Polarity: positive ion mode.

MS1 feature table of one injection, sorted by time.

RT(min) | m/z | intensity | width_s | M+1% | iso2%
14.94 | 462.407 | 3.2e1 | 5 | - | -
14.94 | 622.631 | 3.2e1 | 7 | - | -
14.95 | 335.281 | 5.7e1 | 17 | - | -
14.95 | 510.500 | 4.9e1 | 5 | - | -
14.95 | 549.526 | 4.1e1 | 6 | - | -
14.95 | 606.603 | 4.0e1 | 5 | - | -
14.95 | 488.431 | 3.7e1 | 5 | - | -
14.96 | 494.481 | 7.7e1 | 5 | - | -
14.96 | 512.417 | 6.5e1 | 9 | - | -
14.96 | 174.965 | 4.7e1 | 5 | - | -
14.96 | 394.351 | 3.6e1 | 11 | - | -
14.96 | 509.493 | 3.6e1 | 2 | - | -
14.96 | 618.597 | 3.4e1 | 6 | - | -
14.97 | 440.360 | 7.5e1 | 3 | - | -
14.97 | 468.460 | 7.2e1 | 6 | - | -
14.97 | 562.543 | 5.1e1 | 9 | - | -
14.97 | 450.409 | 4.6e1 | 7 | - | -
14.97 | 571.474 | 4.6e1 | 8 | - | -
14.97 | 491.442 | 4.1e1 | 12 | - | -
14.97 | 618.608 | 4.0e1 | 8 | - | -
14.97 | 451.402 | 3.4e1 | 4 | - | -
14.98 | 366.327 | 6.0e1 | 5 | - | -
14.98 | 632.616 | 4.3e1 | 8 | - | -
14.98 | 443.354 | 3.4e1 | 9 | - | -
14.98 | 176.961 | 3.2e1 | 7 | - | -
14.98 | 648.643 | 3.1e1 | 5 | - | -
14.98 | 453.419 | 4.6e1 | 3 | - | -
14.98 | 489.414 | 3.2e1 | 11 | - | -
14.99 | 570.465 | 1.1e2 | 6 | - | -
14.99 | 542.446 | 7.7e1 | 10 | - | -
14.99 | 419.357 | 4.7e1 | 3 | - | -
14.99 | 574.552 | 4.4e1 | 6 | - | -
14.99 | 442.449 | 4.1e1 | 7 | - | -
14.99 | 703.539 | 3.3e1 | 4 | - | -
14.99 | 585.485 | 3.0e1 | 4 | - | -
15.00 | 243.889 | 8.3e1 | 19 | - | -
15.00 | 396.346 | 4.9e1 | 3 | - | -
15.00 | 549.515 | 4.4e1 | 9 | - | -
15.00 | 588.542 | 4.1e1 | 6 | - | -
15.00 | 646.625 | 3.6e1 | 5 | - | -
15.00 | 512.526 | 3.1e1 | 3 | - | -
15.00 | 622.642 | 3.1e1 | 3 | - | -
15.00 | 146.983 | 3.0e1 | 6 | - | -
15.01 | 424.377 | 8.8e1 | 9 | - | -
15.01 | 142.991 | 5.4e1 | 5 | - | -
15.01 | 578.568 | 5.1e1 | 15 | - | -
15.01 | 600.477 | 4.6e1 | 3 | - | -
15.01 | 602.559 | 4.3e1 | 7 | - | -
15.01 | 543.460 | 3.8e1 | 3 | - | -
15.01 | 449.386 | 3.5e1 | 5 | - | -
15.02 | 423.346 | 5.1e1 | 5 | - | -
15.02 | 245.884 | 4.9e1 | 10 | - | -
15.02 | 544.478 | 4.1e1 | 5 | - | -
15.03 | 149.957 | 7.0e1 | 19 | - | -
15.03 | 572.455 | 6.8e1 | 5 | - | -
15.03 | 241.889 | 6.6e1 | 38 | - | -
15.03 | 422.382 | 4.8e1 | 4 | - | -
15.03 | 435.375 | 4.5e1 | 5 | - | -
15.03 | 473.372 | 4.4e1 | 10 | - | -
15.03 | 467.445 | 4.1e1 | 6 | - | -
15.03 | 165.991 | 4.1e1 | 4 | - | -
15.03 | 549.526 | 3.9e1 | 4 | - | -
15.03 | 183.971 | 3.3e1 | 4 | - | -
15.03 | 354.938 | 3.3e1 | 19 | - | -
15.03 | 575.548 | 3.0e1 | 8 | - | -
15.04 | 526.435 | 1.0e2 | 9 | - | -
15.04 | 702.544 | 6.7e1 | 6 | - | -
15.04 | 519.475 | 5.3e1 | 8 | - | -
15.04 | 604.585 | 4.9e1 | 2 | - | -
15.04 | 450.409 | 4.8e1 | 2 | - | -
15.04 | 483.474 | 4.7e1 | 6 | - | -
15.04 | 636.648 | 4.1e1 | 7 | - | -
15.04 | 497.487 | 3.6e1 | 3 | - | -
15.04 | 443.344 | 3.5e1 | 3 | - | -
15.04 | 730.577 | 3.4e1 | 4 | - | -
15.04 | 452.418 | 9.5e1 | 9 | - | -
15.04 | 529.445 | 7.0e1 | 13 | - | -
15.04 | 535.503 | 4.2e1 | 9 | - | -
15.04 | 531.478 | 3.7e1 | 9 | - | -
15.04 | 660.642 | 3.6e1 | 5 | - | -
15.04 | 499.412 | 3.5e1 | 11 | - | -
15.04 | 747.573 | 3.4e1 | 7 | - | -
15.04 | 434.372 | 3.1e1 | 4 | - | -
15.04 | 426.409 | 3.0e1 | 9 | - | -
15.05 | 453.793 | 3.7e1 | 9 | - | -
15.06 | 141.963 | 1.0e2 | 10 | - | -
15.06 | 422.376 | 5.5e1 | 5 | - | -
15.06 | 408.364 | 5.2e1 | 11 | - | -
15.06 | 646.638 | 3.5e1 | 6 | - | -
15.07 | 672.540 | 3.8e1 | 4 | - | -
15.07 | 448.386 | 3.6e1 | 3 | - | -
15.07 | 804.619 | 3.1e1 | 12 | - | -
15.08 | 570.472 | 1.1e2 | 10 | - | -
15.08 | 495.473 | 6.1e1 | 7 | - | -
15.08 | 485.398 | 4.7e1 | 3 | - | -
15.08 | 523.504 | 4.7e1 | 9 | - | -
15.08 | 585.494 | 4.2e1 | 3 | - | -
15.08 | 357.262 | 3.9e1 | 6 | - | -
15.08 | 636.663 | 3.7e1 | 5 | - | -
15.08 | 391.297 | 3.5e1 | 13 | - | -
15.08 | 676.668 | 3.1e1 | 4 | - | -
15.09 | 586.489 | 6.2e1 | 4 | - | -
15.09 | 516.451 | 5.8e1 | 7 | - | -
15.09 | 746.581 | 5.6e1 | 3 | - | -
15.09 | 445.327 | 5.3e1 | 9 | - | -
15.09 | 401.298 | 5.2e1 | 5 | - | -
15.09 | 502.440 | 5.2e1 | 16 | - | -
15.09 | 465.420 | 5.1e1 | 6 | - | -
15.09 | 620.627 | 4.5e1 | 6 | - | -
15.09 | 592.588 | 4.5e1 | 10 | - | -
15.09 | 660.656 | 3.0e1 | 6 | - | -
15.09 | 622.624 | 5.0e1 | 2 | - | -
15.09 | 450.415 | 5.0e1 | 4 | - | -
15.09 | 401.290 | 4.9e1 | 9 | - | -
15.09 | 158.966 | 4.8e1 | 6 | - | -
15.09 | 537.520 | 4.4e1 | 10 | - | -
15.09 | 512.519 | 4.3e1 | 6 | - | -
15.09 | 632.628 | 4.2e1 | 4 | - | -
15.09 | 760.606 | 4.0e1 | 4 | - | -
15.09 | 336.304 | 3.8e1 | 10 | - | -
15.10 | 550.534 | 7.1e1 | 3 | - | -
15.10 | 552.550 | 5.9e1 | 7 | - | -
15.10 | 531.468 | 4.6e1 | 4 | - | -
15.10 | 421.356 | 4.4e1 | 3 | - | -
15.10 | 377.332 | 3.1e1 | 8 | - | -
15.10 | 291.255 | 3.0e1 | 3 | - | -
15.11 | 492.462 | 9.7e1 | 31 | - | -
15.11 | 438.390 | 8.6e1 | 12 | - | -
15.11 | 504.459 | 8.5e1 | 32 | - | -
15.11 | 145.958 | 6.3e1 | 16 | - | -
15.11 | 527.448 | 4.8e1 | 8 | - | -
15.11 | 149.954 | 4.7e1 | 3 | - | -
15.11 | 549.528 | 3.7e1 | 3 | - | -
15.12 | 590.574 | 5.6e1 | 9 | - | -
15.12 | 521.492 | 5.4e1 | 14 | - | -
15.12 | 507.477 | 5.4e1 | 9 | - | -
15.12 | 571.488 | 4.6e1 | 3 | - | -
15.12 | 588.557 | 3.9e1 | 2 | - | -
15.13 | 532.490 | 7.2e1 | 4 | - | -
15.13 | 560.519 | 6.0e1 | 9 | - | -
15.13 | 479.441 | 5.5e1 | 18 | - | -
15.13 | 648.656 | 4.1e1 | 10 | - | -
15.14 | 634.635 | 5.1e1 | 10 | - | -
15.14 | 554.574 | 4.9e1 | 9 | - | -
15.14 | 541.458 | 3.9e1 | 7 | - | -
15.14 | 302.905 | 3.4e1 | 11 | - | -
15.14 | 525.528 | 3.3e1 | 7 | - | -
15.14 | 284.916 | 8.1e1 | 22 | - | -
15.14 | 483.469 | 5.3e1 | 4 | - | -
15.14 | 149.957 | 4.7e1 | 3 | - | -
15.14 | 659.523 | 4.3e1 | 7 | - | -
15.14 | 547.498 | 4.2e1 | 2 | - | -
15.14 | 426.404 | 4.1e1 | 5 | - | -
15.14 | 568.478 | 3.6e1 | 7 | - | -
15.15 | 498.406 | 7.3e1 | 18 | - | -
15.15 | 335.280 | 6.1e1 | 8 | - | -
15.15 | 606.605 | 6.0e1 | 7 | - | -
15.15 | 519.477 | 5.8e1 | 7 | - | -
15.15 | 439.399 | 4.7e1 | 11 | - | -
15.15 | 156.996 | 4.4e1 | 16 | - | -
15.15 | 563.536 | 3.8e1 | 3 | - | -
15.15 | 717.577 | 3.1e1 | 4 | - | -
15.16 | 592.586 | 6.8e1 | 4 | - | -
15.16 | 552.557 | 6.4e1 | 5 | - | -
15.16 | 379.309 | 5.0e1 | 10 | - | -
15.16 | 149.027 | 4.7e1 | 50 | - | -
15.16 | 497.498 | 4.4e1 | 4 | - | -
15.16 | 624.645 | 3.9e1 | 6 | - | -
15.16 | 140.963 | 3.6e1 | 10 | - | -
15.17 | 438.397 | 8.5e1 | 12 | - | -
15.17 | 524.514 | 7.0e1 | 5 | - | -
15.17 | 165.992 | 6.0e1 | 3 | - | -
15.17 | 516.460 | 5.8e1 | 14 | - | -
15.17 | 481.454 | 5.5e1 | 5 | - | -
15.17 | 485.388 | 4.8e1 | 7 | - | -
15.17 | 537.527 | 4.7e1 | 6 | - | -
15.17 | 672.543 | 4.5e1 | 4 | - | -
15.17 | 568.579 | 4.4e1 | 2 | - | -
15.17 | 434.373 | 3.5e1 | 7 | - | -
15.17 | 589.565 | 3.4e1 | 4 | - | -
15.17 | 137.970 | 3.2e1 | 9 | - | -
15.18 | 468.455 | 1.1e2 | 12 | - | -
15.18 | 452.411 | 9.1e1 | 9 | - | -
15.18 | 522.506 | 9.1e1 | 15 | - | -
15.18 | 542.447 | 7.8e1 | 5 | - | -
15.18 | 517.447 | 4.3e1 | 2 | - | -
15.18 | 636.641 | 3.9e1 | 6 | - | -
15.18 | 501.412 | 3.9e1 | 3 | - | -
15.18 | 644.624 | 3.6e1 | 6 | - | -
15.18 | 662.654 | 3.5e1 | 4 | - | -
15.18 | 426.413 | 3.5e1 | 6 | - | -
15.18 | 111.328 | 3.3e1 | 13 | - | -
15.19 | 548.518 | 1.0e2 | 18 | - | -
15.19 | 746.579 | 7.1e1 | 12 | 61 | -
15.19 | 165.994 | 6.9e1 | 33 | - | -
15.19 | 594.602 | 6.0e1 | 13 | - | -
15.19 | 475.411 | 5.5e1 | 8 | - | -
15.19 | 111.281 | 4.7e1 | 27 | - | -
15.19 | 563.544 | 4.6e1 | 3 | - | -
15.19 | 138.984 | 3.9e1 | 10 | - | -
